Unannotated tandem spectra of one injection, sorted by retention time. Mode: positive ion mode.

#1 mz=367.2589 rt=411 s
peak(55.0197, 85)
peak(55.0562, 280)
peak(57.0354, 86)
peak(57.0718, 40)
peak(67.0562, 260)
peak(69.0356, 60)
peak(69.0719, 178)
peak(71.0877, 325)
peak(79.0566, 246)
peak(81.0724, 208)
peak(83.0879, 75)
peak(91.0570, 87)
peak(93.0726, 143)
peak(95.0518, 75)
peak(95.0883, 94)
peak(97.1040, 88)
peak(99.0834, 181)
peak(105.0733, 90)
peak(107.0885, 126)
peak(109.0677, 40)
peak(109.1044, 74)
peak(119.0891, 66)
peak(121.1049, 46)
peak(123.1203, 41)
peak(125.0998, 98)
peak(133.1045, 51)
peak(140.9660, 42)
peak(163.1166, 50)
peak(189.1180, 91)
peak(198.0714, 46)
peak(234.2869, 48)
peak(263.8792, 53)
peak(275.2090, 191)
peak(293.2194, 999)
peak(351.1177, 51)
peak(367.2569, 553)

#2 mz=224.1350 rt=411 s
peak(53.0404, 25)
peak(56.9440, 49)
peak(58.0670, 153)
peak(60.0827, 90)
peak(72.9391, 56)
peak(79.0565, 260)
peak(91.0569, 174)
peak(93.0726, 721)
peak(95.0518, 52)
peak(96.9409, 30)
peak(97.9716, 67)
peak(102.9511, 24)
peak(103.0575, 30)
peak(105.0477, 45)
peak(113.9670, 350)
peak(119.0525, 92)
peak(121.0684, 250)
peak(131.9783, 61)
peak(141.9626, 149)
peak(155.9791, 64)
peak(156.9869, 26)
peak(159.9737, 219)
peak(165.0594, 429)
peak(177.9614, 37)
peak(200.9779, 65)
peak(224.1345, 999)

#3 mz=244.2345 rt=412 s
peak(55.0561, 108)
peak(57.0718, 66)
peak(67.0562, 103)
peak(69.0719, 506)
peak(71.0875, 45)
peak(81.0723, 179)
peak(83.0878, 193)
peak(85.0673, 129)
peak(93.0726, 78)
peak(95.0883, 655)
peak(97.1038, 77)
peak(99.0830, 86)
peak(107.0886, 214)
peak(109.1044, 609)
peak(111.1203, 51)
peak(121.1047, 342)
peak(123.1205, 281)
peak(125.0995, 31)
peak(125.1360, 33)
peak(127.1156, 96)
peak(135.1207, 257)
peak(139.1160, 67)
peak(149.1368, 272)
peak(151.1526, 514)
peak(153.1314, 50)
peak(167.1476, 35)
peak(191.1850, 815)
peak(209.1964, 85)
peak(227.2070, 999)

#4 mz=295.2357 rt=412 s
peak(55.0197, 116)
peak(55.0561, 484)
peak(57.0718, 235)
peak(67.0562, 603)
peak(69.0718, 258)
peak(71.0875, 331)
peak(79.0564, 397)
peak(81.0723, 641)
peak(83.0513, 119)
peak(83.0879, 207)
peak(91.0568, 285)
peak(93.0727, 460)
peak(95.0518, 126)
peak(95.0882, 408)
peak(97.0677, 157)
peak(97.1042, 101)
peak(99.0835, 317)
peak(105.0731, 250)
peak(106.0682, 999)
peak(107.0716, 682)
peak(107.0887, 305)
peak(109.1047, 201)
peak(111.0836, 110)
peak(119.0890, 148)
peak(121.1046, 197)
peak(125.1002, 102)
peak(133.1054, 139)
peak(135.1207, 173)
peak(139.1164, 101)
peak(147.1214, 115)
peak(151.1161, 217)
peak(161.1375, 118)
peak(163.1169, 135)
peak(261.1745, 345)
peak(277.2234, 623)
peak(295.2335, 342)

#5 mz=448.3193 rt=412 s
peak(67.0561, 37)
peak(79.0569, 32)
peak(81.0723, 44)
peak(92.9956, 37)
peak(95.0883, 62)
peak(107.0523, 215)
peak(107.0888, 53)
peak(121.1045, 50)
peak(132.9416, 36)
peak(145.0688, 43)
peak(172.9610, 36)
peak(197.1016, 41)
peak(203.2003, 33)
peak(289.7502, 38)
peak(338.1576, 33)
peak(339.2409, 59)
peak(367.2369, 326)
peak(385.2485, 999)
peak(403.2577, 72)
peak(420.6553, 36)

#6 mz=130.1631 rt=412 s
peak(57.0718, 78)
peak(74.0260, 82)
peak(74.0985, 84)
peak(78.0010, 52)
peak(84.0832, 35)
peak(87.0066, 278)
peak(88.1146, 493)
peak(112.9705, 17)
peak(113.9671, 70)
peak(130.1629, 999)

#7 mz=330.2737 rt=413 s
peak(55.0197, 133)
peak(55.0561, 583)
peak(57.0353, 157)
peak(67.0563, 943)
peak(69.0720, 487)
peak(71.0876, 188)
peak(74.0621, 206)
peak(79.0566, 434)
peak(81.0722, 999)
peak(83.0515, 143)
peak(83.0879, 435)
peak(91.0569, 366)
peak(93.0727, 702)
peak(95.0520, 137)
peak(95.0883, 634)
peak(97.1039, 195)
peak(99.0832, 173)
peak(105.0727, 257)
peak(107.0888, 381)
peak(109.1043, 516)
peak(119.0890, 195)
peak(121.1048, 142)
peak(123.1205, 166)
peak(125.0996, 200)
peak(133.1048, 159)
peak(135.1208, 186)
peak(139.1162, 247)
peak(147.1212, 168)
peak(149.1372, 222)
peak(155.1113, 191)
peak(161.1373, 169)
peak(173.1225, 407)
peak(189.1175, 180)
peak(195.1435, 222)
peak(277.2238, 855)
peak(295.2349, 404)

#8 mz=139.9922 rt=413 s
peak(57.9367, 293)
peak(58.0671, 300)
peak(70.0673, 58)
peak(83.0629, 50)
peak(116.9754, 999)

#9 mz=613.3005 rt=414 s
peak(67.0562, 78)
peak(81.0722, 160)
peak(91.0569, 56)
peak(93.0725, 113)
peak(95.0884, 96)
peak(105.0731, 101)
peak(106.9982, 52)
peak(107.0885, 151)
peak(108.0149, 69)
peak(121.1043, 90)
peak(126.0257, 692)
peak(131.0893, 64)
peak(143.0898, 78)
peak(145.1054, 142)
peak(147.1212, 76)
peak(157.1058, 97)
peak(159.1217, 152)
peak(171.1216, 87)
peak(173.1366, 54)
peak(183.1221, 114)
peak(185.1381, 81)
peak(199.1542, 117)
peak(201.1700, 62)
peak(208.0699, 137)
peak(209.1389, 244)
peak(213.1707, 61)
peak(227.1493, 213)
peak(227.1846, 94)
peak(319.2515, 272)
peak(335.9406, 65)
peak(337.2618, 379)
peak(352.3014, 55)
peak(462.2808, 999)
peak(480.2909, 495)
peak(498.3035, 411)
peak(516.3144, 178)

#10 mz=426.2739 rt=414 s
peak(55.0561, 36)
peak(57.0354, 99)
peak(57.0718, 207)
peak(60.0464, 49)
peak(67.0562, 52)
peak(69.0719, 51)
peak(71.0876, 178)
peak(81.0721, 56)
peak(83.0877, 31)
peak(85.1035, 72)
peak(89.0621, 36)
peak(95.0883, 120)
peak(97.1038, 39)
peak(109.1044, 42)
peak(285.2189, 52)
peak(285.2507, 999)

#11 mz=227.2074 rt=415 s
peak(55.0561, 265)
peak(57.0718, 210)
peak(67.0562, 317)
peak(69.0719, 767)
peak(79.0566, 120)
peak(81.0722, 370)
peak(83.0879, 395)
peak(85.0672, 207)
peak(93.0727, 227)
peak(95.0883, 999)
peak(99.0833, 111)
peak(100.9700, 182)
peak(107.0884, 374)
peak(109.1044, 885)
peak(111.1204, 116)
peak(115.9574, 153)
peak(116.9551, 235)
peak(116.9749, 178)
peak(117.9631, 101)
peak(117.9836, 133)
peak(118.9710, 375)
peak(119.9785, 286)
peak(121.1049, 490)
peak(123.1204, 373)
peak(134.9657, 109)
peak(135.1210, 319)
peak(139.1163, 114)
peak(144.9614, 111)
peak(149.1365, 416)
peak(151.1527, 640)
peak(161.9745, 109)
peak(162.9725, 253)
peak(163.9702, 304)
peak(191.1852, 691)
peak(209.1593, 482)
peak(227.2054, 135)

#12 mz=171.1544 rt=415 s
peak(55.0562, 189)
peak(69.0716, 29)
peak(72.0465, 944)
peak(83.0879, 309)
peak(89.0735, 881)
peak(171.1542, 999)

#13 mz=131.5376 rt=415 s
peak(69.0718, 43)
peak(79.0011, 62)
peak(86.0989, 941)
peak(87.0066, 46)
peak(88.0068, 999)
peak(89.1180, 32)
peak(97.0124, 575)
peak(100.0169, 33)
peak(115.9674, 168)
peak(116.9751, 45)

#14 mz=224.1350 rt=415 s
peak(53.0403, 22)
peak(56.9441, 98)
peak(58.0670, 141)
peak(60.0827, 62)
peak(72.9391, 70)
peak(79.0565, 226)
peak(90.9503, 23)
peak(91.0569, 190)
peak(93.0726, 725)
peak(95.0517, 30)
peak(97.9715, 75)
peak(103.0572, 23)
peak(105.0478, 29)
peak(113.9671, 344)
peak(119.0529, 75)
peak(121.0683, 249)
peak(131.9781, 56)
peak(141.9626, 188)
peak(155.9788, 91)
peak(159.9740, 228)
peak(165.0594, 381)
peak(177.9614, 29)
peak(200.9782, 78)
peak(224.1345, 999)

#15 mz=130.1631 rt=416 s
peak(57.0717, 99)
peak(74.0258, 37)
peak(74.0986, 112)
peak(78.0010, 55)
peak(84.0835, 22)
peak(85.0671, 17)
peak(86.0092, 27)
peak(87.0066, 368)
peak(88.1146, 433)
peak(96.0120, 32)
peak(113.9671, 74)
peak(130.1629, 999)

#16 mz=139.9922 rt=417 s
peak(57.9367, 291)
peak(58.0671, 246)
peak(72.9279, 42)
peak(83.0629, 107)
peak(116.9753, 999)
peak(118.8610, 47)
peak(119.9028, 54)
peak(122.0628, 49)

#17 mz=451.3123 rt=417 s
peak(55.0560, 96)
peak(58.9970, 103)
peak(67.0562, 153)
peak(69.0720, 307)
peak(70.9509, 53)
peak(75.9514, 52)
peak(76.0237, 977)
peak(79.0565, 176)
peak(81.0722, 919)
peak(83.0882, 51)
peak(86.9926, 66)
peak(87.9146, 56)
peak(91.0567, 59)
peak(93.0726, 268)
peak(95.0883, 535)
peak(105.0729, 61)
peak(107.0885, 214)
peak(109.1047, 299)
peak(116.0199, 278)
peak(121.1049, 230)
peak(123.1206, 161)
peak(135.1212, 145)
peak(137.1359, 119)
peak(144.0156, 217)
peak(147.1206, 75)
peak(149.1371, 132)
peak(162.0266, 689)
peak(179.0536, 999)
peak(289.9654, 69)
peak(308.8858, 64)

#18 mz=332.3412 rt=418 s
peak(58.0670, 89)
peak(91.0569, 115)
peak(117.0734, 104)
peak(119.0891, 999)
peak(149.0640, 37)
peak(212.2434, 116)
peak(259.1985, 33)
peak(332.3407, 539)

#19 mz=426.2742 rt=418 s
peak(55.0562, 46)
peak(57.0718, 160)
peak(62.0621, 219)
peak(69.0718, 61)
peak(71.0877, 169)
peak(81.0721, 99)
peak(83.0879, 63)
peak(85.1035, 48)
peak(95.0882, 69)
peak(155.0153, 32)
peak(216.0694, 37)
peak(254.2551, 91)
peak(285.2507, 999)
peak(365.2190, 52)
peak(408.2605, 65)

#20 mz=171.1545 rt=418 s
peak(55.0562, 219)
peak(72.0465, 999)
peak(83.0880, 326)
peak(89.0735, 926)
peak(111.0840, 36)
peak(171.1542, 918)

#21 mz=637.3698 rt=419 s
peak(67.0564, 67)
peak(70.9457, 36)
peak(81.0724, 80)
peak(85.0672, 38)
peak(91.0569, 57)
peak(93.0725, 92)
peak(95.0884, 80)
peak(105.0731, 81)
peak(107.0887, 100)
peak(108.0144, 98)
peak(109.1046, 48)
peak(119.0890, 78)
peak(121.1045, 43)
peak(126.0256, 999)
peak(133.1044, 71)
peak(145.1057, 61)
peak(147.1211, 82)
peak(159.1219, 62)
peak(165.0960, 112)
peak(209.1382, 51)
peak(319.2519, 96)
peak(337.2622, 121)
peak(355.2728, 63)
peak(450.2805, 45)
peak(462.2798, 316)
peak(480.2913, 511)

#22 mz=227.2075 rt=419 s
peak(55.0562, 337)
peak(57.0354, 230)
peak(57.0717, 454)
peak(67.0562, 297)
peak(69.0719, 894)
peak(79.0565, 104)
peak(81.0721, 496)
peak(83.0879, 279)
peak(85.0672, 218)
peak(93.0726, 208)
peak(95.0883, 999)
peak(97.1040, 134)
peak(100.9700, 131)
peak(107.0887, 507)
peak(109.1044, 925)
peak(114.9597, 107)
peak(115.9577, 163)
peak(116.9553, 164)
peak(116.9754, 140)
peak(117.9833, 180)
peak(118.9707, 416)
peak(119.9788, 425)
peak(121.1046, 534)
peak(123.1204, 680)
peak(125.0992, 131)
peak(135.1207, 271)
peak(145.9592, 138)
peak(149.1370, 331)
peak(151.1524, 724)
peak(162.9748, 112)
peak(163.9697, 332)
peak(167.1481, 109)
peak(191.1850, 644)
peak(209.1595, 519)
peak(209.1944, 140)
peak(227.2073, 257)

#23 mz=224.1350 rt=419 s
peak(53.0404, 37)
peak(56.9442, 82)
peak(58.0670, 153)
peak(60.0827, 100)
peak(72.9392, 83)
peak(77.0408, 35)
peak(79.0565, 229)
peak(91.0570, 164)
peak(93.0727, 689)
peak(95.0519, 43)
peak(97.9716, 59)
peak(102.9510, 22)
peak(103.0572, 29)
peak(113.9671, 383)
peak(119.0528, 78)
peak(121.0684, 261)
peak(131.9783, 58)
peak(141.9628, 165)
peak(155.9792, 55)
peak(159.9739, 250)
peak(165.0596, 345)
peak(177.9619, 39)
peak(200.9785, 62)
peak(224.1346, 999)

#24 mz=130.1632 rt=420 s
peak(57.0718, 78)
peak(74.0258, 42)
peak(74.0986, 89)
peak(78.0010, 73)
peak(84.0831, 25)
peak(86.0087, 19)
peak(86.0985, 15)
peak(87.0066, 366)
peak(88.1146, 446)
peak(96.0122, 24)
peak(113.9672, 65)
peak(130.1629, 999)

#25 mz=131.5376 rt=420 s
peak(69.0720, 34)
peak(79.0013, 44)
peak(86.0989, 861)
peak(88.0068, 999)
peak(89.1181, 33)
peak(97.0124, 373)
peak(100.0171, 32)
peak(115.9676, 165)
peak(116.9754, 44)

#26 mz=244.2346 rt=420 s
peak(55.0560, 96)
peak(57.0354, 141)
peak(57.0718, 206)
peak(61.0550, 39)
peak(67.0563, 59)
peak(69.0720, 354)
peak(71.0877, 42)
peak(81.0721, 206)
peak(83.0880, 106)
peak(85.0671, 88)
peak(91.0094, 41)
peak(91.9921, 48)
peak(93.0728, 49)
peak(95.0884, 337)
peak(97.1038, 46)
peak(99.0841, 52)
peak(107.0888, 165)
peak(109.1044, 328)
peak(111.0837, 70)
peak(121.1045, 229)
peak(123.1205, 387)
peak(125.0988, 58)
peak(125.1363, 61)
peak(135.1211, 85)
peak(149.1369, 107)
peak(151.1530, 280)
peak(191.1848, 489)
peak(209.1956, 171)
peak(226.1858, 69)
peak(227.2071, 999)

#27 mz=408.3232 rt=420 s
peak(55.0560, 64)
peak(67.0564, 228)
peak(69.0719, 91)
peak(79.0567, 101)
peak(81.0723, 235)
peak(83.0877, 75)
peak(91.0569, 103)
peak(93.0728, 166)
peak(95.0885, 245)
peak(105.0729, 133)
peak(107.0889, 168)
peak(109.1045, 146)
peak(119.0889, 119)
peak(121.1047, 101)
peak(131.0893, 52)
peak(133.1053, 134)
peak(135.1209, 129)
peak(143.0894, 56)
peak(145.1056, 65)
peak(147.1212, 85)
peak(149.1367, 82)
peak(157.1063, 71)
peak(159.1216, 96)
peak(161.1374, 71)
peak(171.1214, 56)
peak(187.1542, 52)
peak(199.1553, 68)
peak(213.1705, 107)
peak(277.2240, 114)
peak(285.2292, 73)
peak(319.2510, 104)
peak(337.2619, 339)
peak(355.2733, 999)
peak(359.1976, 168)
peak(373.2839, 443)
peak(408.3225, 188)

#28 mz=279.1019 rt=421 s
peak(50.9294, 19)
peak(57.0717, 19)
peak(67.0563, 100)
peak(71.9904, 19)
peak(81.0722, 67)
peak(95.0883, 76)
peak(109.1045, 34)
peak(149.0278, 465)
peak(173.0562, 72)
peak(193.9359, 21)
peak(201.0521, 312)
peak(219.0633, 370)
peak(279.1013, 999)

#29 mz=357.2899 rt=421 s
peak(55.0561, 77)
peak(57.0715, 51)
peak(67.0562, 169)
peak(69.0717, 95)
peak(81.0724, 277)
peak(83.0880, 84)
peak(85.0676, 70)
peak(93.0726, 237)
peak(95.0883, 222)
peak(98.8523, 47)
peak(101.0623, 53)
peak(105.0732, 122)
peak(107.0886, 208)
peak(109.1046, 153)
peak(119.0889, 159)
peak(121.1048, 205)
peak(133.1049, 199)
peak(135.1206, 192)
peak(145.1054, 82)
peak(147.1212, 141)
peak(149.1371, 167)
peak(161.1375, 131)
peak(163.1539, 74)
peak(167.1119, 59)
peak(195.1435, 77)
peak(201.1695, 87)
peak(215.1849, 107)
peak(221.1601, 99)
peak(247.1770, 87)
peak(275.2074, 58)
peak(321.2668, 59)
peak(357.2886, 999)

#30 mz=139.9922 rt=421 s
peak(57.9368, 302)
peak(58.0671, 281)
peak(70.0671, 86)
peak(83.0628, 118)
peak(98.9639, 68)
peak(116.9753, 999)

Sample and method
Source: Mus musculus
Acquired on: Q Exactive
Data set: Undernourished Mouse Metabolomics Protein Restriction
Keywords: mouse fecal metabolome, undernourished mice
